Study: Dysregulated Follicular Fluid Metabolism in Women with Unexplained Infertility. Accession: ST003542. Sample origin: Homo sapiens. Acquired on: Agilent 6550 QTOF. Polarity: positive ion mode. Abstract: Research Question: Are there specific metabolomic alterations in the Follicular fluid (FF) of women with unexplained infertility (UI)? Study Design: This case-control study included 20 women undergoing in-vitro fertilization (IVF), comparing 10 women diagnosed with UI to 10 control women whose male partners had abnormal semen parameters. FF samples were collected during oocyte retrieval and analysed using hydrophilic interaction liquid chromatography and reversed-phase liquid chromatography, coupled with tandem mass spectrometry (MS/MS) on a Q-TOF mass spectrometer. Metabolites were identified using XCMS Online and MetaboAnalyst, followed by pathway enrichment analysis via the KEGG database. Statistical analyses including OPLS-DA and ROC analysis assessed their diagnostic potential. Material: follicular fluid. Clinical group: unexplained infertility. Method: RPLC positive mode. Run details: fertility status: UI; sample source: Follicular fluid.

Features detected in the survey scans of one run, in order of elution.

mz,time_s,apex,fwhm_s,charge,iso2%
219.1728,343,1.7e4,38,1,-
225.0905,343,1.3e4,24,-,-
356.2390,343,1.3e4,24,-,-
225.1477,343,1.1e4,17,-,-
147.1160,343,1.0e4,80,-,-
209.1527,343,9.9e3,80,-,-
163.1113,343,9.8e3,133,-,-
360.2347,343,9.6e3,20,-,-
339.2322,343,9.4e3,13,-,-
255.1498,343,8.7e3,35,-,-
373.2318,343,8.0e3,24,-,-
391.1933,343,5.8e3,21,-,-
164.1075,343,5.7e3,37,-,-
207.0999,343,5.2e3,45,-,-
231.1362,343,5.2e3,127,-,-
265.1382,343,5.1e3,24,-,-
197.0948,343,5.1e3,24,-,-
144.0801,343,4.6e3,24,-,-
305.1712,343,4.4e3,110,-,-
299.1819,343,4.3e3,47,-,-
167.1418,343,4.2e3,76,-,-
474.1882,343,3.2e3,17,-,-
155.0835,343,2.5e3,38,-,-
105.0337,343,2.4e3,17,-,-
134.0974,343,2.3e3,21,-,-
116.0533,347,1.5e4,31,-,-
222.0961,347,1.5e4,21,1,-
302.2305,347,1.5e4,14,-,-
359.2023,347,1.4e4,18,-,-
345.1893,347,1.0e4,20,-,-
376.0991,347,9.5e3,21,-,-
331.0408,347,9.4e3,21,-,-
317.1720,347,8.4e3,24,1,-
127.0375,347,7.0e3,34,-,-
284.9995,347,6.7e3,24,-,-
483.3032,347,6.4e3,14,-,-
386.2415,347,5.9e3,17,-,-
353.0230,347,3.6e3,14,-,-
309.1692,347,3.5e3,42,-,-
279.1928,347,3.3e3,53,-,-
236.1116,347,3.3e3,21,-,-
255.2068,347,3.0e3,24,-,-
325.1619,347,2.8e3,28,-,-
322.2003,347,2.7e3,65,-,-
148.0245,347,2.7e3,14,-,-
391.2283,350,1.5e4,18,-,-
369.2458,350,1.4e4,14,-,-
511.2673,350,1.1e4,11,-,-
190.1220,350,1.0e4,21,-,-
506.3105,350,7.8e3,17,-,-
402.2696,350,6.3e3,20,-,-
281.0795,350,5.4e3,14,-,-
386.2719,350,5.2e3,17,-,-
246.1839,350,4.7e3,28,-,-
128.1423,350,4.3e3,31,-,-
476.9959,350,2.4e3,21,-,-
547.4542,353,1.1e4,28,1,-
330.2242,353,9.8e3,21,-,-
613.3474,353,9.2e3,21,-,-
431.2396,353,8.9e3,31,-,-
284.1630,353,8.3e3,14,-,-
661.4636,353,5.2e3,17,-,-
615.3458,353,4.2e3,21,-,-
329.2290,353,4.1e3,14,-,-
298.1997,353,3.6e3,82,-,-
533.4354,353,3.5e3,17,-,-
181.1572,353,3.5e3,39,-,-
332.1846,353,2.1e3,17,-,-
505.4075,357,1.0e4,31,1,-
533.4021,357,8.3e3,14,-,-
225.1938,357,5.3e3,14,-,-
359.2492,357,4.5e3,45,-,-
325.2060,357,4.1e3,17,-,-
460.2104,357,2.8e3,18,-,-
395.2305,361,1.4e4,25,2,-
275.1729,361,1.3e4,25,-,-
389.2481,361,1.3e4,14,-,-
414.2131,361,1.1e4,22,-,-
293.1825,361,9.9e3,28,-,-
491.2540,361,9.5e3,25,1,-
796.5636,361,4.1e3,14,-,-
825.4295,361,3.8e3,18,-,-
375.2365,361,3.5e3,39,-,-
461.3439,361,3.5e3,25,-,-
293.1073,361,3.4e3,14,-,-
204.1407,361,2.8e3,86,-,-
194.1532,364,1.1e4,17,-,-
413.2704,364,8.7e3,14,1,-
302.1860,364,7.5e3,28,-,-
283.1871,364,7.2e3,72,-,-
389.2115,364,5.7e3,18,-,-
271.1322,364,4.4e3,22,-,-
207.6057,364,4.1e3,18,-,-
654.3407,364,3.8e3,14,-,-
340.1394,364,3.4e3,22,-,-
300.2136,368,1.6e4,17,-,-
136.1114,368,1.5e4,20,-,-
157.1685,368,1.2e4,11,-,-
435.2513,368,6.5e3,14,-,-
430.2958,368,6.1e3,25,-,-
555.2928,368,5.0e3,14,-,-
158.0957,368,4.8e3,20,-,-
264.1005,368,4.7e3,14,-,-
358.1489,368,3.3e3,25,-,-
469.3190,368,3.0e3,14,-,-
233.1118,368,2.7e3,20,-,-
589.5006,371,9.1e3,31,1,-
301.2138,371,7.9e3,34,-,-
107.0485,371,6.7e3,258,-,-
283.1153,371,6.1e3,49,-,-
425.1539,371,5.1e3,58,-,-
271.0773,371,5.0e3,34,-,-
429.1881,371,4.3e3,57,-,-
296.2162,371,4.1e3,13,-,-
257.1760,371,3.8e3,17,-,-
274.1851,371,3.3e3,65,-,-
429.2376,371,3.2e3,17,-,-
257.1523,371,2.3e3,51,-,-
347.2187,375,1.7e4,48,1,-
228.2307,375,1.5e4,21,-,-
448.2310,375,8.1e3,47,-,-
168.1372,375,6.1e3,13,-,-
259.1673,375,5.8e3,144,-,-
444.2877,375,4.9e3,42,-,-
255.1709,375,4.9e3,38,-,-
150.1271,375,4.4e3,20,-,-
474.2451,375,4.2e3,27,-,-
449.2331,375,4.0e3,17,-,-
347.1819,375,3.6e3,47,-,-
229.0840,375,3.5e3,52,-,-
369.1830,375,3.1e3,35,-,-
285.1775,375,3.0e3,17,-,-
471.3047,377,1.4e4,24,-,-
295.2011,377,1.3e4,24,-,-
384.2712,377,1.2e4,57,-,-
455.2793,377,9.4e3,34,1,-
557.4381,377,9.2e3,13,-,-
422.1946,377,8.4e3,28,1,-
390.2761,377,8.4e3,46,-,-
360.2715,377,8.3e3,34,-,-
661.4430,377,8.1e3,21,1,-
349.1958,377,7.9e3,50,-,-
307.1886,377,7.5e3,96,-,-
297.2034,377,7.3e3,38,-,-
401.2281,377,7.2e3,34,1,-
361.2341,377,7.0e3,57,-,-
343.2239,377,6.7e3,13,-,-
289.1771,377,5.8e3,161,-,-
355.2194,377,5.5e3,45,-,-
595.3601,377,4.4e3,63,-,-
350.2002,377,4.2e3,24,-,-
379.2065,377,4.0e3,104,-,-
243.0991,377,4.0e3,38,-,-
381.2220,377,3.8e3,55,-,-
255.1956,377,3.3e3,17,-,-
243.1786,377,3.2e3,30,-,-
473.2196,377,3.1e3,17,-,-
169.0991,377,3.0e3,31,-,-
142.0760,377,2.9e3,17,-,-
404.2577,377,2.8e3,24,-,-
197.1298,377,2.7e3,45,-,-
450.1876,377,2.7e3,13,-,-
384.7698,381,1.1e4,18,2,-
253.1910,381,9.5e3,31,-,-
325.1979,381,9.4e3,41,-,-
370.2558,381,6.3e3,53,-,-
474.3214,381,6.0e3,14,-,-
324.1591,381,5.5e3,27,-,-
238.1814,381,4.7e3,21,-,-
211.1680,381,4.5e3,57,-,-
412.2612,381,4.5e3,14,-,-
255.1611,381,4.4e3,38,-,-
271.0926,381,4.4e3,24,-,-
337.1994,381,4.1e3,45,-,-
271.1661,381,4.0e3,62,-,-
343.1529,381,3.9e3,24,-,-
272.2071,381,3.4e3,24,-,-
211.1452,381,3.2e3,27,-,-
303.1581,381,2.3e3,31,-,-
372.2713,384,1.2e4,60,-,-
230.2460,384,1.1e4,33,-,-
354.2613,384,1.1e4,37,1,-
425.3074,384,8.7e3,20,-,-
330.2608,384,8.4e3,55,-,-
293.1756,384,7.4e3,27,-,-
265.1785,384,7.2e3,87,-,-
463.2933,384,7.0e3,27,-,-
374.2484,384,6.3e3,24,-,-
323.1819,384,4.7e3,57,-,-
220.1702,384,4.6e3,24,-,-
247.1674,384,4.6e3,137,-,-
327.2093,384,4.5e3,74,-,-
367.2068,384,4.4e3,68,-,-
350.1716,384,4.4e3,20,-,-
133.0644,384,3.9e3,165,-,-
319.1880,384,3.9e3,141,-,-
198.1840,384,3.2e3,21,-,-
318.2199,384,3.1e3,14,-,-
430.2839,384,3.1e3,14,-,-
351.1763,384,3.1e3,31,-,-
